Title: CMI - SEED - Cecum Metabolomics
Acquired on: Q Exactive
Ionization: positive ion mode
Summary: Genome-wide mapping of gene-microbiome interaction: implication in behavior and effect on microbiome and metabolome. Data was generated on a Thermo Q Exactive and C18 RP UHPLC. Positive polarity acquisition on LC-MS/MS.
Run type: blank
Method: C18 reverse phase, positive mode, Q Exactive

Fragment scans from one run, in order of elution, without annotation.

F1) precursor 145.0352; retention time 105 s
62.9294,24|78.9972,24|84.9597,205|97.0075,78|102.9700,24
103.9560,18|104.0086,25|121.9662,165|122.0192,999|145.0346,16

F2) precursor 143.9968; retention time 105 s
60.9871,18|78.9972,57|84.9598,999|97.0075,169|102.0130,69
102.9702,204|104.0083,17|120.0235,495|121.9660,144|122.0193,539

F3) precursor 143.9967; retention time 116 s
60.9580,76|62.9296,133|79.0180,82|84.9598,874|97.0075,196
102.0130,82|102.9704,166|120.0235,781|121.9661,723|122.0191,999

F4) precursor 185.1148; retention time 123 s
65.0039,63|66.9966,56|79.0211,77|84.9597,534|120.9648,89
138.0543,82|185.1152,999

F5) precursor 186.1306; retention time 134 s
61.0108,248|75.0262,109|79.0211,388|88.0214,120|93.0365,314
95.0156,152|121.9662,110|122.9644,363|163.1151,570|186.1276,999

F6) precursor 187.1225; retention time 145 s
52.8972,12|59.9145,14|83.0855,24|88.0214,136|122.9646,120
145.9798,29|146.0949,15|169.1751,16|171.1038,23|187.1225,999

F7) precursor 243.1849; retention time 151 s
55.9643,34|109.1449,38|175.8410,41|243.1853,999

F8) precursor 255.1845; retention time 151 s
178.8733,56|230.9429,62|255.1852,999

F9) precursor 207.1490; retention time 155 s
108.0806,31|115.9640,999|122.0960,36|133.9744,256|148.1119,176
165.1139,34|165.9912,64|166.0971,34|184.0009,100|207.1489,712

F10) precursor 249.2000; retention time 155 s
59.0645,35|63.0578,46|75.8848,43|78.8912,36|83.9136,45
148.1120,49|155.8019,52|190.1592,178|249.1967,999

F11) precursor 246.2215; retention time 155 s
176.1428,73|188.1438,72|208.8823,194|226.8930,202|246.2219,999

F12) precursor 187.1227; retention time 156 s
83.0853,5|88.0215,38|122.9642,9|131.0722,6|168.0129,5
187.1224,999

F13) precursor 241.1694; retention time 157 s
57.9515,16|93.1274,15|100.0092,16|111.0424,15|241.1695,999

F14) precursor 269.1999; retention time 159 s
109.1012,20|142.9550,26|175.8600,19|238.9887,19|255.7954,21
269.2011,999

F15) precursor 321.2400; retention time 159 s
81.9533,47|106.9601,54|256.8420,130|274.8522,125|315.1953,63
321.2357,999

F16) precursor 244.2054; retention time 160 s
66.9712,23|171.8324,27|244.2078,999

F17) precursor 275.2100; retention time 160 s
66.0618,47|119.9327,45|153.9542,41|176.1428,59|203.8571,46
216.1751,107|275.2112,999

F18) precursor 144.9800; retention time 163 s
62.9294,200|103.9554,137|121.9660,999|122.9692,11|144.9819,43

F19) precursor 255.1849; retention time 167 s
67.0221,22|110.8453,24|213.1061,28|218.8940,27|255.1853,999

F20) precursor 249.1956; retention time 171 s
63.0255,63|163.8785,61|213.8070,70|249.1962,999

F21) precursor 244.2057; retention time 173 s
74.9523,58|91.9337,63|192.0324,60|244.2075,999

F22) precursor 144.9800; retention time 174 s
62.9294,202|103.9554,128|121.9660,999|122.9696,12|144.9819,44

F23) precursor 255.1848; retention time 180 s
89.8658,42|130.8987,45|193.0502,49|255.1859,999

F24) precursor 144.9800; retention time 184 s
62.9294,201|103.9554,131|120.9648,19|121.9660,999|144.9818,36

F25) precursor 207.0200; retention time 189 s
81.9124,25|115.9639,999|116.9722,35|133.9747,263|148.1120,142
162.1282,36|165.9908,35|184.0022,112

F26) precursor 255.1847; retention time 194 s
72.9180,47|203.8103,50|255.1856,999

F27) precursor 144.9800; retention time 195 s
62.9294,193|103.9555,132|120.9648,26|121.9660,999|144.9820,32

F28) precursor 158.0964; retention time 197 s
55.9841,28|115.9639,48|117.9593,217|145.0379,40|158.0963,999

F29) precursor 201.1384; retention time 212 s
66.4672,16|75.6944,18|80.6667,19|117.9593,30|201.1382,999

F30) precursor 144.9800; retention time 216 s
62.9294,218|95.8665,10|103.9556,142|120.9650,25|121.9660,999
144.9819,42

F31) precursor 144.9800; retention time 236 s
62.9293,211|72.8925,13|77.0263,13|103.9553,148|105.0703,14
120.9648,32|121.9660,999|144.9823,22

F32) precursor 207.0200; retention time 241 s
115.9639,999|116.9722,33|130.0178,24|133.9747,221|156.9897,23
165.9907,37|184.0015,115

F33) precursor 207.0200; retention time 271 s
59.9287,20|81.0799,19|115.9640,999|116.9716,23|133.9743,260
138.9804,23|159.1215,27|165.9899,32|184.0012,133|193.8757,23

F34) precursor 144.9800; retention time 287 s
51.0768,12|55.0603,13|62.9294,185|103.9556,123|121.9660,999
144.9818,28

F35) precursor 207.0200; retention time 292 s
62.0555,17|84.9462,17|115.9639,999|116.9722,26|133.9743,279
156.9911,21|165.9912,79|184.0015,106

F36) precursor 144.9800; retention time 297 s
62.9294,212|71.9137,20|103.9556,165|120.9647,47|121.9660,999
144.9822,28

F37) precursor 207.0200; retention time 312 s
50.0149,16|78.0041,15|115.9640,999|116.9722,24|133.9744,279
156.9912,29|165.9910,104|184.0011,129

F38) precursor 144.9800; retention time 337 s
50.0520,14|62.9294,208|103.9553,124|120.9646,19|121.9660,999
122.9638,25

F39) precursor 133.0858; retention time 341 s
51.0391,61|89.0022,346|89.0597,999|91.9146,69|98.0074,180

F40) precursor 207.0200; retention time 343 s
115.9640,999|133.9746,272|149.0706,52|164.0814,104|165.0767,175
165.1017,46|165.1140,118|166.0973,189|184.0018,47|190.0974,91

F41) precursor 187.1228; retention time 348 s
83.0854,6|88.0217,20|122.9641,5|146.0711,10|146.0959,12
147.0790,5|160.0862,14|171.1038,9|172.0990,16|187.1224,999

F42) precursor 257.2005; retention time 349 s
58.0655,14|87.9771,13|135.0912,14|140.0678,18|173.9876,12
198.1279,14|215.1291,23|215.1505,11|242.1776,18|257.2007,999

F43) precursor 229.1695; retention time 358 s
52.9330,8|72.0497,9|124.0868,17|148.0861,43|160.9657,11
181.8535,9|229.1693,999

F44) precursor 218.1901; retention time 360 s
111.9681,104|135.9261,576|136.9635,265|148.1120,120|153.9368,999
154.9739,574|171.9476,101|176.1432,52|176.9523,60|218.1906,905

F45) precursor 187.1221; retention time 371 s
88.0216,128|122.9645,145|145.9799,48|163.9877,165|187.1223,999

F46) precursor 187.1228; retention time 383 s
81.9169,35|84.9600,47|88.0215,180|95.1167,34|122.9640,143
145.9809,40|163.9880,175|187.1226,999

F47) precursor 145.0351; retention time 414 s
62.9296,13|78.9973,14|84.9598,178|97.0075,91|102.9702,17
104.0088,14|121.9659,139|122.0191,999|123.0225,13|126.9556,20

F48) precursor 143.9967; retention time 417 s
83.9301,25|84.9597,999|97.0076,119|102.0133,46|102.9484,47
102.9702,163|120.0235,431|120.9810,51|121.9664,73|122.0191,581

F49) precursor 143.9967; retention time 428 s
83.9300,26|84.9597,999|97.0075,137|102.0130,57|102.9479,50
102.9703,148|120.0235,413|120.9809,28|121.9660,54|122.0191,557

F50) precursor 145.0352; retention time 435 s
62.9294,10|84.9598,162|97.0075,86|102.9702,20|103.9556,14
104.0085,45|121.9661,103|122.0192,999|126.9555,19|145.0351,13

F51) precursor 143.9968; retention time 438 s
78.9972,28|84.9598,999|97.0076,152|102.0128,50|102.9701,194
104.0090,27|120.0236,511|120.9808,57|121.9661,91|122.0192,572

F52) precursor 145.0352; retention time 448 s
62.9294,17|78.9974,22|84.9598,190|97.0081,74|102.9706,18
104.0089,25|121.9661,118|122.0192,999|126.9558,18|145.0353,18

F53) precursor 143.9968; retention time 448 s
78.9972,27|84.9598,999|97.0076,175|102.0130,48|102.9480,27
102.9703,164|120.0235,506|120.9809,49|121.9660,63|122.0192,546

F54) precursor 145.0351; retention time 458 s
62.9295,12|84.9597,203|85.9630,15|97.0076,84|102.9705,27
104.0086,17|118.0857,12|121.9661,122|122.0191,999|126.9557,21

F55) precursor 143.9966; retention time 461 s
60.9868,25|78.9972,50|84.9597,999|97.0076,156|102.0128,46
102.9702,167|120.0234,509|120.9808,24|121.9661,56|122.0191,520

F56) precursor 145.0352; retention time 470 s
60.9868,12|62.9294,14|84.9598,190|97.0076,79|102.9701,41
104.0089,41|120.0238,12|121.9661,104|122.0191,999|124.9609,11

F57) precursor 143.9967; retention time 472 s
78.9970,20|84.9597,999|97.0077,170|102.0130,49|102.9480,20
102.9702,174|120.0234,438|120.9807,27|121.9661,61|122.0191,507

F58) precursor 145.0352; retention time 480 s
78.9973,13|82.9276,13|84.9597,219|97.0075,73|102.9699,18
103.9552,12|104.0086,26|121.9660,112|122.0192,999

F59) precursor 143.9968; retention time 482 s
78.9971,55|84.9598,999|97.0077,138|102.0130,51|102.9702,178
120.0235,453|120.9812,20|121.0280,13|121.9661,55|122.0191,486

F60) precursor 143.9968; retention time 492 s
60.9870,17|78.9975,47|84.9597,999|97.0075,135|102.0133,49
102.9701,144|120.0234,437|120.9809,56|121.9664,65|122.0191,451

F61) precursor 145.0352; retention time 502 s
60.9867,10|62.9293,16|78.9971,15|84.9597,192|97.0075,82
102.9703,20|104.0084,23|120.0233,13|121.9662,122|122.0191,999

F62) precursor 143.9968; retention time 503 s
78.9972,22|84.9597,999|97.0075,157|102.0126,21|102.9482,20
102.9700,143|120.0235,481|120.9808,46|121.9663,79|122.0192,552

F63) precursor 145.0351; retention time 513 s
62.9294,13|84.9597,198|97.0075,82|102.9700,19|104.0088,23
121.9663,112|122.0192,999|123.0219,15|126.9551,17

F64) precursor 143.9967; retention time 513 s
56.9654,19|78.9972,23|84.9597,999|97.0076,163|102.9702,171
104.0086,24|120.0235,486|120.9810,22|121.9659,85|122.0191,427

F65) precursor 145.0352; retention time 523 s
84.9597,184|86.8977,12|97.0074,101|102.9705,15|103.9557,11
104.0088,13|121.9659,104|122.0191,999

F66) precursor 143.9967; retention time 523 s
60.9869,18|78.9971,21|84.9597,999|97.0074,136|102.0128,23
102.9701,141|120.0234,445|120.9807,27|121.9662,53|122.0191,482

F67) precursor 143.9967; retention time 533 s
78.9972,36|84.9597,999|97.0075,162|102.0131,23|102.9703,166
120.0234,431|120.9660,16|120.9812,43|121.9663,77|122.0191,481

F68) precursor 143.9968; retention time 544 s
78.9970,20|84.9597,999|97.0076,145|102.0130,45|102.9479,18
102.9703,164|120.0234,533|120.9809,46|121.9662,66|122.0192,499

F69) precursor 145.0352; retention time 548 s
62.9292,16|78.9972,24|84.9598,247|97.0079,87|102.9704,14
103.9557,14|104.0087,42|120.0236,15|121.9660,117|122.0192,999

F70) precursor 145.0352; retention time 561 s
62.9296,12|78.9972,15|84.9597,162|85.9631,12|97.0076,67
102.9702,21|104.0086,12|121.9660,102|122.0192,999|123.0231,15

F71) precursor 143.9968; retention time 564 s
71.9519,18|78.9971,43|84.9598,999|97.0075,168|102.0131,47
102.9703,137|120.0236,463|120.9807,47|121.9663,60|122.0192,508

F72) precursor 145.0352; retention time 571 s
78.9973,17|84.9597,162|97.0075,74|102.9701,21|104.0086,44
120.0241,15|121.9664,121|122.0192,999|123.0225,12

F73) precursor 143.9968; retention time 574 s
78.9973,52|84.9598,999|97.0076,151|102.0134,61|102.9702,135
104.0092,22|120.0235,536|120.9810,51|121.9665,69|122.0192,452

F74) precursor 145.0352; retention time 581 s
62.9294,17|78.9973,14|84.9598,200|85.9628,12|97.0075,77
102.9703,29|103.9554,17|104.0087,22|121.9660,127|122.0192,999

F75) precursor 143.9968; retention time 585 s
78.9972,27|84.9598,999|97.0075,154|102.0129,30|102.9481,19
102.9702,151|120.0236,594|120.9809,54|121.9660,122|122.0191,558

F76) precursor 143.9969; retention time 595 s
60.9581,50|62.9294,105|84.9598,860|97.0076,249|102.0129,49
102.9702,197|103.9555,86|120.0235,865|121.9661,657|122.0192,999

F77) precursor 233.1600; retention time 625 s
148.1122,954|162.1275,318|174.1285,999|190.1578,270

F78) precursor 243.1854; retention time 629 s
166.0359,48|243.1852,999

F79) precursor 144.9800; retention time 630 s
62.9294,202|103.9555,148|120.9653,13|121.9661,999|122.9703,13
144.9821,40

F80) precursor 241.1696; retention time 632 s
194.1926,36|200.2020,35|241.1698,999

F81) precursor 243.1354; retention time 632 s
139.9465,150|185.9225,154|243.1356,999

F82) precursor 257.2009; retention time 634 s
66.9041,20|108.8435,25|115.0162,28|122.0330,24|189.0526,30
213.2532,26|230.2480,52|240.2329,33|257.2010,999

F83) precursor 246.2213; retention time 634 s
57.9344,42|103.0207,54|120.1379,56|124.0883,67|176.1439,75
188.1439,117|208.8830,111|226.8936,194|246.2213,999

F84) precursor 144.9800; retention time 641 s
62.9294,204|80.9394,11|103.9555,154|121.9660,999|122.9701,15
144.9820,43

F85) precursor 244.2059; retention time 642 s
74.0387,31|244.2076,999

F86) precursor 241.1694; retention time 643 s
131.9738,17|201.8727,12|241.1698,999

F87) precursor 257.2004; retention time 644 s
58.0622,16|159.8707,17|257.2009,999

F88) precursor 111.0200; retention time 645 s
70.0288,45|70.0654,130|70.9418,35|77.9990,127|83.0603,39
87.0041,999|88.0044,140|96.0093,41|97.0098,38

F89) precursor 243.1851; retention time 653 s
64.0018,21|70.9400,23|91.8744,23|143.9942,24|226.0801,31
243.1849,999

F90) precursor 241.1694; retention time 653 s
65.9788,21|90.0824,23|115.0207,22|121.0884,23|142.8664,24
156.9700,27|241.1696,999

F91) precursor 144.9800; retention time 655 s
62.9294,199|103.9555,110|120.9651,12|121.9661,999|122.9695,15
144.9822,32

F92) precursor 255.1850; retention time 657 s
64.9312,35|80.0959,39|255.1852,999

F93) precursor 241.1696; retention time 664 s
67.2952,42|88.0927,45|99.4794,55|114.6627,47|141.7526,45
241.1696,999

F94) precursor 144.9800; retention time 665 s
62.9294,172|103.9554,106|121.9661,999|144.9820,34

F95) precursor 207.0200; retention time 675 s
73.9320,22|115.9640,999|133.9746,252|148.1123,30|165.9913,44
184.0022,111

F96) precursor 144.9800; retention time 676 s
62.9294,183|103.9555,136|120.9651,24|121.9661,999|144.9824,29

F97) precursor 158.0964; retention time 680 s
56.0840,43|93.9594,66|117.9595,262|135.1696,56|135.9704,68
140.9055,56|158.0964,999

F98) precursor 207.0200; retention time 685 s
113.9638,23|115.9640,999|116.9718,39|133.9744,310|148.1114,32
156.9910,35|165.9911,45|166.0976,30|184.0016,126

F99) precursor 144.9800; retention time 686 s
62.9294,179|103.9555,133|120.9649,14|121.9660,999|122.9635,11
144.9821,50

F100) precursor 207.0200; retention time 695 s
115.9640,999|133.9745,273|156.9901,22|165.9908,94|184.0018,75

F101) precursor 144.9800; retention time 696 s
62.9294,187|90.9107,11|103.9558,116|120.9648,26|121.9660,999
144.9822,47

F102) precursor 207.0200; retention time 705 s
78.0918,18|111.1005,24|115.9640,999|133.9747,235|156.9905,29
165.9908,53|184.0014,106

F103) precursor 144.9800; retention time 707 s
62.9294,219|74.9910,10|103.9555,136|112.8951,10|120.9655,14
121.9661,999|144.9824,16

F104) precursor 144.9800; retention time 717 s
62.9293,173|63.0354,12|103.9554,138|120.9650,31|121.9660,999
144.9824,61
